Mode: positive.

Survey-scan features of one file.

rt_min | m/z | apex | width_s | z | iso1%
4.78 | 156.981 | 9.1e0 | 5 | - | -
4.78 | 188.990 | 5.1e0 | 9 | - | -
4.78 | 109.520 | 5.1e0 | 9 | - | -
4.78 | 272.883 | 4.1e0 | 9 | - | -
4.79 | 141.967 | 3.4e1 | 20 | - | -
4.79 | 125.971 | 2.1e1 | 13 | - | -
4.79 | 102.513 | 1.0e1 | 9 | - | -
4.79 | 211.441 | 8.1e0 | 10 | - | -
4.83 | 154.977 | 2.8e1 | 18 | - | -
4.83 | 179.081 | 1.9e1 | 9 | - | -
4.83 | 323.024 | 1.3e1 | 7 | - | -
4.83 | 184.940 | 1.2e1 | 6 | - | -
4.85 | 113.971 | 3.3e1 | 11 | - | -
4.85 | 101.016 | 2.9e1 | 40 | - | -
4.85 | 101.974 | 2.9e1 | 7 | - | -
4.85 | 139.999 | 2.8e1 | 9 | - | -
4.86 | 137.974 | 3.2e1 | 7 | - | -
4.86 | 116.976 | 1.3e1 | 5 | - | -
4.93 | 709.146 | 3.3e1 | 7 | - | -
4.93 | 1075.726 | 3.2e1 | 5 | - | -
4.93 | 505.162 | 2.4e1 | 9 | - | -
4.93 | 714.181 | 1.5e1 | 10 | - | -
4.95 | 1065.199 | 3.0e1 | 6 | - | -
4.95 | 1543.174 | 2.4e1 | 7 | - | -
4.98 | 169.986 | 2.7e1 | 10 | - | -
4.98 | 185.000 | 2.3e1 | 4 | - | -
5.00 | 432.057 | 1.4e1 | 7 | - | -
5.02 | 487.005 | 3.1e1 | 9 | - | -
5.02 | 467.998 | 3.0e1 | 6 | - | -
5.02 | 785.118 | 3.0e1 | 5 | - | -
5.02 | 798.651 | 2.8e1 | 7 | - | -
5.02 | 753.123 | 2.2e1 | 7 | - | -
5.03 | 810.092 | 3.0e1 | 7 | - | -
5.03 | 470.999 | 2.5e1 | 6 | - | -
5.03 | 185.988 | 2.0e1 | 13 | - | -
5.05 | 422.027 | 1.9e1 | 11 | - | -
5.07 | 119.059 | 2.1e1 | 3 | - | -
5.08 | 102.513 | 9.5e0 | 8 | - | -
5.10 | 182.970 | 1.7e1 | 9 | - | -
5.10 | 100.967 | 1.5e1 | 13 | - | -
5.10 | 147.952 | 1.3e1 | 7 | - | -
5.10 | 533.200 | 7.6e0 | 9 | - | -
5.12 | 116.977 | 1.1e1 | 11 | - | -
5.13 | 101.014 | 2.3e1 | 13 | - | -
5.13 | 119.966 | 1.7e1 | 17 | - | -
5.13 | 157.005 | 1.6e1 | 8 | - | -
5.13 | 153.969 | 1.5e1 | 6 | - | -
5.13 | 159.975 | 1.1e1 | 6 | - | -
5.13 | 153.139 | 7.6e0 | 7 | - | -
5.15 | 135.982 | 2.3e1 | 6 | - | -
5.17 | 130.976 | 1.8e1 | 11 | - | -
5.20 | 579.200 | 2.8e1 | 10 | - | -
5.20 | 126.973 | 1.1e1 | 6 | - | -
5.22 | 133.986 | 3.3e1 | 18 | - | -
5.22 | 195.932 | 9.1e0 | 8 | - | -
5.24 | 396.064 | 1.1e1 | 5 | - | -
5.25 | 128.961 | 1.6e1 | 21 | - | -
5.25 | 124.967 | 1.1e1 | 10 | - | -
5.25 | 433.148 | 1.0e1 | 7 | - | -
5.25 | 302.884 | 9.1e0 | 6 | - | -
5.27 | 153.971 | 1.3e1 | 10 | - | -
5.29 | 193.059 | 1.9e1 | 8 | - | -
5.29 | 397.031 | 1.9e1 | 10 | - | -
5.32 | 297.105 | 1.9e1 | 5 | - | -
5.32 | 444.092 | 1.7e1 | 4 | - | -
5.32 | 149.944 | 9.1e0 | 20 | - | -
5.34 | 179.084 | 2.1e1 | 7 | - | -
5.34 | 112.022 | 2.1e1 | 6 | - | -
5.36 | 139.995 | 3.2e1 | 20 | - | -
5.36 | 339.094 | 2.5e1 | 6 | - | -
5.36 | 220.098 | 2.4e1 | 4 | - | -
5.39 | 182.976 | 2.0e1 | 15 | - | -
5.39 | 211.445 | 6.1e0 | 10 | - | -
5.41 | 135.983 | 1.8e1 | 16 | - | -
5.42 | 243.903 | 8.1e0 | 18 | - | -
5.42 | 128.044 | 6.2e0 | 9 | - | -
5.44 | 112.968 | 1.7e1 | 11 | - | -
5.44 | 108.524 | 1.4e1 | 14 | - | -
5.46 | 615.187 | 3.2e1 | 5 | - | -
5.46 | 125.972 | 2.6e1 | 20 | - | -
5.46 | 124.963 | 1.2e1 | 12 | - | -
5.47 | 607.207 | 1.4e1 | 6 | - | -
5.47 | 109.976 | 1.0e1 | 9 | - | -
5.49 | 394.055 | 9.3e0 | 10 | - | -
5.51 | 185.938 | 1.6e1 | 11 | - | -
5.51 | 102.017 | 8.3e0 | 9 | - | -
5.53 | 187.941 | 2.3e1 | 7 | - | -
5.53 | 186.000 | 1.1e1 | 14 | - | -
5.53 | 560.181 | 7.1e0 | 8 | - | -
5.54 | 114.973 | 2.3e1 | 10 | - | -
5.54 | 100.967 | 1.6e1 | 14 | - | -
5.54 | 118.969 | 1.2e1 | 21 | - | -
5.54 | 127.051 | 6.1e0 | 11 | - | -
5.56 | 112.024 | 2.5e1 | 5 | - | -
5.58 | 225.160 | 2.2e1 | 8 | - | -
5.58 | 119.968 | 1.7e1 | 43 | - | -
5.59 | 487.153 | 2.5e1 | 5 | - | -
5.59 | 108.970 | 1.8e1 | 43 | - | -
5.59 | 102.977 | 5.1e0 | 8 | - | -
5.61 | 179.003 | 1.8e1 | 12 | - | -
